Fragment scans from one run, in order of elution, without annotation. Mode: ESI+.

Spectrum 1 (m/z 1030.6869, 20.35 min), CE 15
DOMINANT (> 40 %): [1030.6890]
INTERMEDIATE (10–40 %): [89.0608 291.2307]
MINOR (≤ 10 %): [72.0913 133.0865 133.0908 159.0378 219.1234 247.2083 291.2383 573.3547 584.8364 778.8626 795.6489 798.1579 836.8282 852.4526 1013.6487 1013.6762 1014.6542 1015.6652 1015.7563]

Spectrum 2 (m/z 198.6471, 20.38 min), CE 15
DOMINANT (> 40 %): [143.0490 152.1155]
INTERMEDIATE (10–40 %): [68.0480 109.0776 150.0551 152.0640 157.9770]

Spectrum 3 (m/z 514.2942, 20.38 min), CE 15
DOMINANT (> 40 %): [455.2211 514.2926]
INTERMEDIATE (10–40 %): [112.0749 294.2185 331.1399 455.2061 455.2310 456.2170 456.2306 457.2212]
MINOR (≤ 10 %): [161.1354 249.1573 288.2029 324.1910 335.1991 387.8494 425.1641 454.2137 454.2425 455.2458 458.2100 491.1733]

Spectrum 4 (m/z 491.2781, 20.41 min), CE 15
DOMINANT (> 40 %): [432.2055]
INTERMEDIATE (10–40 %): [294.1722 295.1710 433.2083 491.2794]
MINOR (≤ 10 %): [112.0772 125.1089 146.1002 163.1139 174.1357 191.1080 237.1127 237.1343 266.1762 267.0047 268.9818 276.1621 372.1495 414.1914 414.1996 434.2009 482.3504]

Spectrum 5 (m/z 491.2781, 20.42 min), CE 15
DOMINANT (> 40 %): [432.2041 491.2791]
INTERMEDIATE (10–40 %): [191.1086 294.1652 294.1722 433.2070 434.2036]
MINOR (≤ 10 %): [69.0705 153.1169 163.1073 163.1131 220.1349 223.0445 266.1708 266.9985 267.1731 277.1645 295.1743 312.1816 315.0873 386.1994 414.1918]

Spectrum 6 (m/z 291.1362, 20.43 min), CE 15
DOMINANT (> 40 %): [125.1068 205.0988 233.1495 233.9853 261.1663 291.1346]
INTERMEDIATE (10–40 %): [116.0785 147.0088 148.9336 158.0979 163.8238 165.1131 166.0623 173.0538 187.0416 202.9267 204.1382 208.0964 223.7758 226.1599 250.1651 287.1969]

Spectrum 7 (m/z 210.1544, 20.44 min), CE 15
DOMINANT (> 40 %): [52.9894 66.9844 69.0504 107.0855 122.1013 143.9927 152.0694 158.0979 180.1720 182.1670 191.1212]
INTERMEDIATE (10–40 %): [132.0809 207.9287]

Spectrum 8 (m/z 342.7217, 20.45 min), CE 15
DOMINANT (> 40 %): [55.0177 67.0569 78.9864 80.0512 112.0769 166.0863 172.1181 183.0482 190.1275 220.1645 230.1490 231.0843 267.1694 282.2811 283.1319 284.1431 286.1484 301.1203 313.1885 313.2002 315.2108 323.9668]

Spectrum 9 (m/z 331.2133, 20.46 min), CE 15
DOMINANT (> 40 %): [78.9854 109.1019 112.0787 125.1066 133.0496 138.0927 159.1055 171.1128 182.1209 185.0976 189.1246 203.1208 206.0941 251.1359 277.1660 294.2236 301.6794 302.6738 302.6830 324.1817]
INTERMEDIATE (10–40 %): [192.0852 202.1252]

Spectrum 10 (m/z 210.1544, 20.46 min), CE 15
DOMINANT (> 40 %): [108.0801 119.0853 141.0976 153.0358 178.1242 179.0822]

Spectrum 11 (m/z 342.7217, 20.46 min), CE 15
DOMINANT (> 40 %): [283.1612 313.1846]
INTERMEDIATE (10–40 %): [55.0175 86.0798 105.0551 122.0951 136.0779 147.1001 150.1754 166.0879 167.0537 176.1084 193.1333 211.1124 241.1700 247.1344 270.1557 284.2539 313.6817 314.1805 314.6833 317.1747]

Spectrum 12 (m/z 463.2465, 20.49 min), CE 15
DOMINANT (> 40 %): [404.1746 463.2436]
INTERMEDIATE (10–40 %): [111.0809 281.0474 405.1780 406.1720]
MINOR (≤ 10 %): [138.9536 163.0724 197.1257 219.0359 222.1445 254.2512 267.1430 280.3009 302.8588 326.9713 367.2770 404.1488 406.2366 427.1653 445.3496 461.2379]

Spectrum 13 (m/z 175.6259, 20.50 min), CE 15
DOMINANT (> 40 %): [67.0546 97.0744 99.9325 107.0476 124.0404 164.0699 166.0835]
INTERMEDIATE (10–40 %): [91.8821 93.0727 144.8119 150.0544]

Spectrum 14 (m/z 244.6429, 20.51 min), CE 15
DOMINANT (> 40 %): [129.0675 134.0982 143.1044 160.9606 162.0966 203.0202 207.0331 209.0111]
INTERMEDIATE (10–40 %): [51.9034 119.0833 125.0860 131.9381 144.0444 161.0974 191.0029 231.9628]

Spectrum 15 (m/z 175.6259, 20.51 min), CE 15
DOMINANT (> 40 %): [91.0562 98.4618 149.0608 165.0761]

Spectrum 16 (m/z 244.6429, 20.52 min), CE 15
DOMINANT (> 40 %): [126.0896 133.0079 134.0631 184.1230 191.9981 207.0315 209.0734]
INTERMEDIATE (10–40 %): [100.0764 105.0182 134.0685 160.9579 191.0000 221.1258]

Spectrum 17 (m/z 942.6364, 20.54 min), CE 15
DOMINANT (> 40 %): [942.6357]
INTERMEDIATE (10–40 %): [133.0856 291.2286 925.6110 926.6153 927.6180]
MINOR (≤ 10 %): [135.0819 174.1999 222.1452 235.1384 244.8070 247.2058 291.2354 327.3430 468.0480 544.5651 562.3088 575.7231 576.4083 728.4331 928.6243 930.5468]

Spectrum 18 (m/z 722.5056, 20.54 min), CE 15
DOMINANT (> 40 %): [722.5046]
INTERMEDIATE (10–40 %): [147.0843 152.1100 247.2062 291.2293 324.9844 446.1291 664.2583 665.2563 666.2365 666.2515 705.4758]
MINOR (≤ 10 %): [90.0624 157.8221 177.1117 289.2537 315.1682 341.0168 485.4249 537.0056 705.4501 706.4804]

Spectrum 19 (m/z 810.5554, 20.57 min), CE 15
DOMINANT (> 40 %): [810.5541]
MINOR (≤ 10 %): [69.0333 89.0604 121.0648 133.0863 135.0807 177.1126 198.1521 247.2048 289.2483 291.2279 291.2341 362.8163 370.0920 456.0365 622.7327 700.7648 711.7891 739.7863 793.5192 793.5405 794.5259]

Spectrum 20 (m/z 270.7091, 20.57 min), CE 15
DOMINANT (> 40 %): [98.0601 131.0836 136.0734 185.1106 207.1227 241.1712 252.1191]
INTERMEDIATE (10–40 %): [58.0676 105.0748 112.0746 114.1288 122.0954 132.0819 158.1060 180.0960 180.1039 182.1193 187.9649 191.0858 205.1002 246.1545 253.1543]

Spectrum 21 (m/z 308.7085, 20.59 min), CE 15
DOMINANT (> 40 %): [134.9938 145.1064 279.1725]
INTERMEDIATE (10–40 %): [85.0754 106.0786 133.0154 147.1028 150.0932 166.0889 180.1036 180.1278 181.1679 189.1378 201.0273 202.1265 210.9915 247.1499 247.1843 249.1620 266.9946 278.1936 281.1814]

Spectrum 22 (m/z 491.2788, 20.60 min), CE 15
DOMINANT (> 40 %): [432.2025 432.2106 433.2066]
INTERMEDIATE (10–40 %): [162.1273 219.1002 266.1747 276.1604 294.1711 414.1945 491.2808]
MINOR (≤ 10 %): [93.0717 112.0776 135.0798 145.1022 149.0937 153.1150 173.0990 190.1232 295.1779 356.1461 414.2038 434.2081]

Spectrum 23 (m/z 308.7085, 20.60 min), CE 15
DOMINANT (> 40 %): [83.0856 95.0846 98.0624 133.0657 136.0763 177.1435 180.0631 222.1696 232.1719 249.1571 254.2493 278.6930 279.1729 283.1531 293.1886]
INTERMEDIATE (10–40 %): [123.0775 128.0630 130.0675 144.1140 165.1075 166.0930 250.1056]

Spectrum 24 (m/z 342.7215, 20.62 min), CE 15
DOMINANT (> 40 %): [95.0474 125.1082 127.0579 131.1257 133.0632 166.0863 178.0893 210.1304 221.1456 228.0918 252.1189 253.1734 283.1602 284.1533 305.1138 313.6803 313.6893 314.6833 321.1836 325.6606 337.2392 342.7195]

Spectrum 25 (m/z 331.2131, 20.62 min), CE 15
DOMINANT (> 40 %): [125.1069 171.1149 185.0967 192.1380 205.0885 206.0947 221.0625 236.1265 272.1404 276.2374 281.1928 291.1344 316.2609]
INTERMEDIATE (10–40 %): [81.0700 125.0619 179.0852 242.1166 301.6731 309.2752 312.1833 313.1863 329.1875]

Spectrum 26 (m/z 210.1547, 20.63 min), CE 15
DOMINANT (> 40 %): [117.1415 134.9914 174.8717]
INTERMEDIATE (10–40 %): [106.0711 136.9922 149.1071 192.0697 192.9788 196.1443]

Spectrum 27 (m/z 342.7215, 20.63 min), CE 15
DOMINANT (> 40 %): [78.9852 112.0779 117.0719 123.0788 150.0548 153.0047 154.0874 168.0773 180.1045 218.1205 226.1664 227.1296 240.0953 253.1249 266.1561 270.9340 282.2783 303.6865 313.1865 313.6805 315.6884 326.9628]

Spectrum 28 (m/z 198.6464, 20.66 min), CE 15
DOMINANT (> 40 %): [90.9396 140.0889 168.1051 169.1130 190.9408]
INTERMEDIATE (10–40 %): [65.9438 110.0743 113.9832 133.1012 143.1174]

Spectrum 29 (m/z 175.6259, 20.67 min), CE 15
DOMINANT (> 40 %): [103.8693 121.0652]
INTERMEDIATE (10–40 %): [77.0386 91.0543 107.9242 119.0341 139.1003 139.9451 163.0285]

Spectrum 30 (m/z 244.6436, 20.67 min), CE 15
DOMINANT (> 40 %): [136.1119 161.0965 163.1483 205.1365 207.0342]
INTERMEDIATE (10–40 %): [56.0080 105.0702 146.0970 162.9718 169.0101 180.1052 187.0359 191.9991 199.0453 204.1021 209.0133 219.1016 224.0982]

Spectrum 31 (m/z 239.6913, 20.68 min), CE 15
DOMINANT (> 40 %): [108.0806 112.0762 191.0807]
INTERMEDIATE (10–40 %): [94.0651 103.0696 123.0557 136.1098 137.0709 141.1174 143.1187 148.1106 149.0324 150.0776 151.0869 154.1110 159.0939 177.0654 179.0799 179.1133 205.1004 210.1524 236.1378]

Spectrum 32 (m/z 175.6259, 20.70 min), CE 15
DOMINANT (> 40 %): [94.0684 95.0138 133.0988 143.1183 151.1001]
INTERMEDIATE (10–40 %): [118.8731 150.0908 161.0910]

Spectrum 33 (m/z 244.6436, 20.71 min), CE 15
DOMINANT (> 40 %): [83.0603 110.0614 120.0864 121.0660 143.0907 153.0575 193.0015 235.1120]
INTERMEDIATE (10–40 %): [93.0700 214.1806]

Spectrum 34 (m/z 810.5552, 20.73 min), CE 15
DOMINANT (> 40 %): [810.5543]
INTERMEDIATE (10–40 %): [110.0972 205.1882 247.2041 289.2539 297.7645 323.9038 338.8829 382.2210 391.3835 392.8897 457.7803 458.9910 532.3930 558.6852 625.6598 667.3920 679.3897 713.9719 749.4262 793.5362 804.6251]

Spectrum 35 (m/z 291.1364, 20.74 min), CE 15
DOMINANT (> 40 %): [125.1064 125.1098 291.1375]
INTERMEDIATE (10–40 %): [79.9861 84.0823 89.9295 108.0800 111.0811 122.0950 171.1119 187.0442 189.0588 200.0494 200.1469 234.2220 237.9656 248.9839 257.2516 268.0103 269.1956 274.2176 277.3461]

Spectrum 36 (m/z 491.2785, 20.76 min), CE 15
DOMINANT (> 40 %): [432.2052]
INTERMEDIATE (10–40 %): [294.1701 414.1990 433.2071 491.2776]
MINOR (≤ 10 %): [123.0444 145.1042 163.1131 191.1053 237.0835 266.1818 276.1601 295.1786 386.2007 415.1970 431.1938 432.7740 433.2150 434.1945 434.2027 435.0105 449.9612]

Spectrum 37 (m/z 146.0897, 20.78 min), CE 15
DOMINANT (> 40 %): [55.7382 56.4650 88.0238 105.3172 115.3747 122.7645 135.0194 137.7415]
INTERMEDIATE (10–40 %): [63.0162 125.2940]

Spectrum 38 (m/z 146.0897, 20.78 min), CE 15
DOMINANT (> 40 %): [58.2243 89.7223]
INTERMEDIATE (10–40 %): [95.3372]

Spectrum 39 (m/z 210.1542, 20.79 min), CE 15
DOMINANT (> 40 %): [67.9308 73.0011 81.0716 94.0364 96.0885 101.8910 102.0972 105.0316 114.9831 118.1023 121.0683 131.9174 148.9750 160.1890 160.8477 197.2270 200.2424]
INTERMEDIATE (10–40 %): [69.0614 102.0353 125.0445 126.9485 165.1664]

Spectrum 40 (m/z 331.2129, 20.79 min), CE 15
DOMINANT (> 40 %): [78.9825 80.0512 81.0722 84.0796 112.0759 161.1159 171.1080 176.1148 180.0872 180.0984 189.1287 190.1171 194.1155 204.0845 206.1000 207.0297 207.0989 237.0436 272.1477 291.1339 301.6750 320.0113]

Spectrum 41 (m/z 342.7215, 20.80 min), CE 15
DOMINANT (> 40 %): [112.0805 119.0194 133.0583 145.1009 180.1022 244.1509 284.1458 286.0991 313.1815 313.1883 314.1841 316.1778]
INTERMEDIATE (10–40 %): [67.0557 135.0828 152.0723 166.0878 206.1577 211.2050 291.1416 321.1832 325.9907 332.2325]

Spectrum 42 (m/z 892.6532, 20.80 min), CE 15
DOMINANT (> 40 %): [892.6459 892.6642]
INTERMEDIATE (10–40 %): [89.0605 133.0860 134.0914 163.0786 225.1314 269.1559 321.0479 355.7198 371.2198 522.8895 698.3890 741.5308 772.4424 773.9434 797.3428 842.3514 843.0352 855.2052 875.5018 875.6186]

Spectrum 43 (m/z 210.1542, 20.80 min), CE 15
DOMINANT (> 40 %): [189.0637 194.0818]
INTERMEDIATE (10–40 %): [125.0714 130.9319]

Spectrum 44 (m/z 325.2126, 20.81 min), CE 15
DOMINANT (> 40 %): [266.1381 268.2628]
INTERMEDIATE (10–40 %): [91.0551 325.2102]
MINOR (≤ 10 %): [78.9866 111.0814 131.0865 163.0756 168.1019 181.0914 182.0898 192.1010 210.9916 235.1025 238.1442 249.1001 249.1657 267.1397 268.9780 269.2708 280.1949 308.3267]

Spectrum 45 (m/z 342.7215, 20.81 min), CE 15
DOMINANT (> 40 %): [93.0721 153.0058 201.1357 240.1069 267.0200 284.1461 293.1806 313.1850]
INTERMEDIATE (10–40 %): [78.9855 133.9927 134.9939 146.0910 219.1194 220.1701 223.1831 253.1508 258.7172 262.1500 283.1595 285.1404 287.1639 321.6697]

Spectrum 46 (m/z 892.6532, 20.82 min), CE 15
DOMINANT (> 40 %): [892.6529]
INTERMEDIATE (10–40 %): [133.0856 191.1058 268.1525 572.8265 667.3923 698.2875 832.4290 844.0380 854.8408 867.9106 875.5116]
MINOR (≤ 10 %): [71.0850 103.0559 165.0934 289.1948 306.1846 485.0188 534.3984 758.0468 783.4637 877.5151]

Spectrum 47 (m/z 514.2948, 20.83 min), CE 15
DOMINANT (> 40 %): [455.2174 514.2971]
INTERMEDIATE (10–40 %): [153.0040 178.0892 191.1209 236.1330 240.1605 249.1584 261.1587 261.1993 281.1644 289.1892 289.1996 357.4144 363.1357 394.7114 455.2304 456.2207 456.2307]
MINOR (≤ 10 %): [262.1987 327.0504 457.2774]

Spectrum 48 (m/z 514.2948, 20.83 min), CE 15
DOMINANT (> 40 %): [454.2364 455.2159 514.2975]
INTERMEDIATE (10–40 %): [147.1191 151.1518 153.1132 190.1008 205.1399 289.1966 307.1983 317.1849 396.2109 428.2078 428.2283 445.2288 454.2028 455.2361 456.2238 456.3524 456.7310 458.2180 464.3594]

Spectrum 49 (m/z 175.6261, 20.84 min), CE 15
DOMINANT (> 40 %): [94.0720 112.0989 169.9321]
INTERMEDIATE (10–40 %): [96.0449 126.1582 143.1168 164.0726]

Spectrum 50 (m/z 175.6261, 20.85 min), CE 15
DOMINANT (> 40 %): [133.1004 164.0719]
INTERMEDIATE (10–40 %): [95.0869 161.0597]

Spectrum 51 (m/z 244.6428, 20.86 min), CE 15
DOMINANT (> 40 %): [134.0965 229.8341]
INTERMEDIATE (10–40 %): [95.0856 99.0450 103.0547 107.0356 108.0131 115.0558 122.0592 137.0076 148.1124 149.0603 164.9846 191.0000 207.0346 225.0392]

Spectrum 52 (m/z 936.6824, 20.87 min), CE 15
DOMINANT (> 40 %): [936.6819]
INTERMEDIATE (10–40 %): [81.9091 89.0610 97.9889 134.0497 154.1355 260.9615 312.6666 408.8437 412.6692 503.4671 508.0536 552.3135 584.2954 634.0418 639.0964 827.4016 878.6420 879.4908 879.5847 914.0433 924.4455]

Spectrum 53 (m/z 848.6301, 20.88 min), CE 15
DOMINANT (> 40 %): [848.6342]
INTERMEDIATE (10–40 %): [87.0463 97.1031 697.5093 789.3275 831.5971]
MINOR (≤ 10 %): [73.0665 77.0808 105.0697 133.0828 177.1120 223.1563 307.1683 357.7274 390.2946 410.0583 542.6458 555.7380 595.4626 640.7804 691.1077 802.8658]

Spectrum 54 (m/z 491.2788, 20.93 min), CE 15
DOMINANT (> 40 %): [432.2048]
INTERMEDIATE (10–40 %): [433.2068 434.2115 491.2788]
MINOR (≤ 10 %): [121.1004 135.1159 153.1164 163.1147 191.1072 208.1309 219.0963 248.1645 276.1585 294.1684 295.1724 342.3420 386.2022 414.1859 414.1991 418.2440 431.6777 435.2122]

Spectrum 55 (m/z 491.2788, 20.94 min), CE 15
DOMINANT (> 40 %): [432.2051]
INTERMEDIATE (10–40 %): [276.1573 294.1713 414.1969 433.2033 433.2120 491.2794]
MINOR (≤ 10 %): [153.1140 163.1114 163.1163 171.1152 209.1359 219.1005 238.1451 266.1755 266.9958 270.1526 386.2005 388.2076 405.7296 433.1743 457.2062]

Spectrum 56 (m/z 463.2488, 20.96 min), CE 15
DOMINANT (> 40 %): [404.1702 463.2486]
INTERMEDIATE (10–40 %): [111.0813 153.0907 156.8009 189.0596 193.0171 193.1397 193.9799 207.0363 254.1427 260.2805 266.1352 278.7021 284.1468 404.1811 405.1733 406.1849 413.7104 429.0936 435.2570 457.1888]

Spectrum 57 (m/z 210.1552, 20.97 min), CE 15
DOMINANT (> 40 %): [79.0109 82.0293 95.0594 96.9590 98.0919 128.0712 133.1037 133.9782 184.9156]
INTERMEDIATE (10–40 %): [51.0098 54.0746 64.0623 74.9239 93.9022 101.0564 118.0756 121.0786 124.9980 127.1075 129.0179 147.1205 166.1270]

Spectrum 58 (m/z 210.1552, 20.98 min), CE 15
DOMINANT (> 40 %): [100.1146 116.0626 122.0604 142.1041 168.0754 196.9938]
INTERMEDIATE (10–40 %): [81.0705 83.0601]

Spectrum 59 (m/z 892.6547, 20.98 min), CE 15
DOMINANT (> 40 %): [892.6577]
MINOR (≤ 10 %): [89.0597 105.0725 131.0712 133.0809 363.0458 388.0678 547.4063 571.9377 596.0410 628.2361 646.0053 674.8741 721.0603 761.7452 795.4630 835.3018 836.4347 837.2955 842.7906 869.8112 876.6277]

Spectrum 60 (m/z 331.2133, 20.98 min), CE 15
DOMINANT (> 40 %): [112.0755 122.0588 124.0420 125.1065 174.9406 203.1234 206.1177 236.2023 269.2701 272.1489 291.1369 302.1783 324.1767]
INTERMEDIATE (10–40 %): [125.0843 133.0990 161.0962 182.0902 192.1029 194.1165 196.1167 235.2198 271.1323]

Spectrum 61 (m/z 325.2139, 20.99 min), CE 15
DOMINANT (> 40 %): [266.1379]
INTERMEDIATE (10–40 %): [105.0725 258.1524 267.1443 268.2662 325.2141]
MINOR (≤ 10 %): [110.0708 112.0854 121.0636 131.0551 135.0830 147.9633 149.0990 152.1069 157.0709 168.1034 194.1184 205.1144 222.1507 238.1498 240.1601 251.1506]

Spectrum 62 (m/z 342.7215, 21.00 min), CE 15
DOMINANT (> 40 %): [103.0537 112.0778 129.0674 152.1205 180.1045 183.1268 211.2051 233.1680 236.1483 241.1353 257.3165 274.0204 274.1453 312.1722 312.6744 313.1849 313.1932 314.1834 314.2299 330.2843 340.2745 342.7186]

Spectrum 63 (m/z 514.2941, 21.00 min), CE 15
DOMINANT (> 40 %): [514.2917]
INTERMEDIATE (10–40 %): [112.0783 138.0893 262.1262 317.1829 390.3205 419.2997 438.0656 454.2365 455.2138 455.2254 456.2254 457.2262 464.3609]
MINOR (≤ 10 %): [137.0753 288.2035 317.1927 335.1949 343.2866 427.2218 486.7196 507.3582]

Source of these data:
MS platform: Waters SYNAPT G2-S
